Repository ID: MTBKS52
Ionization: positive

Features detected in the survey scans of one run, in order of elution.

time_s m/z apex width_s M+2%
106 121.067 1.6e1 12 -
106 104.106 1.3e1 6 -
106 143.954 1.2e1 4 -
106 121.063 2.4e1 6 -
108 158.966 2.7e1 17 -
108 696.085 5.3e1 2 -
108 148.062 2.0e1 14 -
109 102.089 1.3e1 4 -
110 115.041 1.1e1 4 -
111 113.965 3.6e1 18 -
112 119.051 3.7e1 5 -
112 667.080 3.5e1 3 -
112 213.982 3.2e1 5 -
112 215.982 1.2e1 5 -
112 539.134 1.1e1 4 -
113 298.570 3.7e1 4 -
113 275.567 3.4e1 3 -
113 219.136 3.1e1 4 -
113 666.078 3.1e1 4 -
113 243.049 1.4e1 4 -
114 241.160 5.3e1 6 -
114 152.058 4.7e1 4 -
114 188.061 1.1e1 6 -
114 247.136 2.0e1 6 -
115 170.047 5.9e1 6 -
115 396.032 1.2e1 4 -
116 544.191 1.4e1 3 -
117 306.156 1.1e1 5 -
117 133.109 3.9e1 4 -
117 462.265 1.7e1 3 -
118 121.069 2.0e1 3 -
118 219.140 2.5e1 3 -
119 186.959 1.1e1 4 -
120 311.132 2.4e1 3 -
120 102.099 1.4e1 5 -
120 114.974 1.1e1 3 -
120 130.046 1.1e1 5 -
121 158.965 3.0e1 3 -
121 116.075 2.8e1 6 -
121 148.062 1.1e1 4 -
122 193.129 1.2e1 4 -
122 153.059 2.5e1 4 -
122 474.229 2.4e1 4 -
123 128.956 2.2e1 8 -
123 155.001 1.5e1 12 -
123 435.213 1.3e1 4 -
124 128.952 1.7e1 4 -
125 111.021 1.3e1 9 -
126 268.109 4.6e1 4 -
126 184.066 3.3e1 3 -
128 102.093 2.0e1 9 -
129 478.118 3.0e1 5 -
130 130.966 2.6e1 3 -
130 113.967 5.0e1 22 -
130 155.005 2.2e1 7 -
130 128.953 2.0e1 4 -
131 568.146 3.3e1 5 -
131 186.960 1.8e1 7 -
133 145.943 1.3e1 4 -
134 269.117 2.6e1 4 -
135 306.043 3.1e1 4 -
135 203.141 5.7e1 3 -
136 160.078 2.9e1 3 -
136 296.133 2.4e1 3 -
136 323.074 2.0e1 3 -
137 114.975 1.2e1 19 -
137 140.049 1.5e1 3 -
139 206.051 1.3e1 4 -
139 310.167 1.2e1 5 -
139 189.128 4.9e1 3 -
142 179.053 4.3e1 8 -
142 314.188 2.8e1 5 -
143 128.957 3.0e1 8 -
143 111.019 1.7e1 6 -
143 162.027 1.7e1 3 -
144 535.133 2.9e1 3 -
145 328.202 4.6e1 4 -
145 305.125 3.8e1 4 -
145 121.090 2.0e1 5 -
146 321.100 3.7e1 4 -
146 362.182 1.1e1 3 -
147 275.112 1.3e1 5 -
150 158.006 2.2e1 11 -
150 113.964 4.7e1 5 -
150 286.177 2.2e1 4 -
151 158.961 4.2e1 9 -
151 155.005 3.1e1 13 -
152 128.957 2.2e1 4 -
153 131.052 5.0e1 3 -
153 149.058 4.4e1 3 -
153 338.105 4.4e1 3 -
153 452.171 3.6e1 9 -
153 103.057 3.4e1 4 -
154 745.376 2.5e1 3 -
154 155.000 2.2e1 9 -
154 395.130 3.2e1 2 -
155 137.064 5.9e1 3 -
155 186.956 1.5e1 4 -
155 158.965 5.1e1 35 -
155 128.953 3.0e1 9 -
156 111.021 1.7e1 3 -
158 422.169 3.8e1 3 -
158 371.012 4.4e1 3 -
158 137.025 2.5e1 2 -
159 158.004 1.3e1 4 -
159 249.132 4.5e1 3 -
160 123.048 2.6e1 3 -
161 186.965 1.4e1 3 -
162 102.094 2.0e1 5 -
162 304.199 2.0e1 4 -
163 173.130 4.0e1 2 -
163 201.125 2.1e1 4 -
164 281.146 3.2e1 3 -
164 251.079 1.7e1 4 -
166 516.237 2.2e1 4 -
166 316.199 1.1e1 3 -
166 309.100 1.3e1 4 -
167 158.085 2.2e1 3 -
167 447.248 1.1e1 3 -
167 185.984 1.4e1 7 -
168 158.963 5.3e1 16 -
168 422.170 2.5e1 5 -
168 186.965 2.2e1 5 -
171 111.021 1.9e1 18 -
171 219.056 1.8e1 4 -
172 189.129 3.8e1 3 -
172 128.956 2.6e1 18 -
173 112.016 1.3e1 15 -
174 185.983 1.4e1 4 -
175 470.146 1.8e1 4 -
175 154.998 2.0e1 5 -
176 135.104 4.5e1 4 -
176 335.115 4.4e1 4 -
176 168.067 2.2e1 3 -
176 229.157 2.4e1 6 -
179 186.960 1.9e1 10 -
180 113.967 5.9e1 38 -
180 158.005 1.8e1 6 -
180 458.263 1.1e1 6 -
182 115.971 1.1e1 8 -
183 185.990 1.2e1 5 -
186 113.967 5.6e1 30 -
186 155.001 2.5e1 9 -
189 130.970 3.4e1 29 -
191 209.093 1.8e1 3 -
192 593.194 6.4e1 3 -
193 249.080 4.5e1 3 -
193 165.058 2.3e1 3 -
194 113.969 4.7e1 4 -
194 787.178 1.4e1 3 -
195 743.195 1.8e1 4 -
195 100.512 1.1e1 4 -
196 727.212 4.8e1 3 -
197 494.168 4.2e1 3 -
197 420.152 3.8e1 4 -
197 158.004 1.9e1 12 -
199 128.954 3.3e1 13 -
199 169.048 2.1e1 3 -
199 441.103 2.1e1 2 -
200 182.985 1.5e1 7 -
200 110.020 1.1e1 15 -
200 266.160 2.3e1 4 -
201 757.214 5.2e1 4 -
201 573.261 1.7e1 2 -
202 581.160 4.1e1 3 -
202 563.146 1.4e1 5 -
202 599.160 5.8e1 6 -
202 130.970 3.0e1 14 -
202 145.089 1.8e1 2 -
202 114.095 1.6e1 4 -
203 551.923 5.7e1 2 -
204 341.144 3.1e1 4 -
205 295.171 4.5e1 3 -
205 147.047 3.9e1 5 -
205 147.050 2.9e1 5 -
205 339.111 1.7e1 5 -
208 197.086 2.8e1 3 -
208 155.002 3.5e1 5 -
210 259.117 3.7e1 5 -
210 111.022 2.4e1 22 -
211 341.147 1.2e1 5 -
211 130.971 2.8e1 11 -
212 102.019 1.2e1 5 -
213 117.095 4.8e1 2 -
213 363.120 3.3e1 2 -
213 347.139 6.1e1 2 -
213 155.006 2.4e1 7 -
214 458.121 1.7e1 2 -
214 295.131 3.9e1 4 -
215 259.111 2.1e1 2 -
215 227.097 1.6e1 3 -
215 338.554 2.0e1 4 -
216 607.608 5.6e1 3 -
216 680.062 3.4e1 4 -
216 437.181 3.3e1 6 -
216 327.207 1.7e1 4 -
216 263.133 1.3e1 7 -
216 597.148 4.1e1 3 -
217 130.159 2.4e1 5 -
219 368.113 1.8e1 3 -
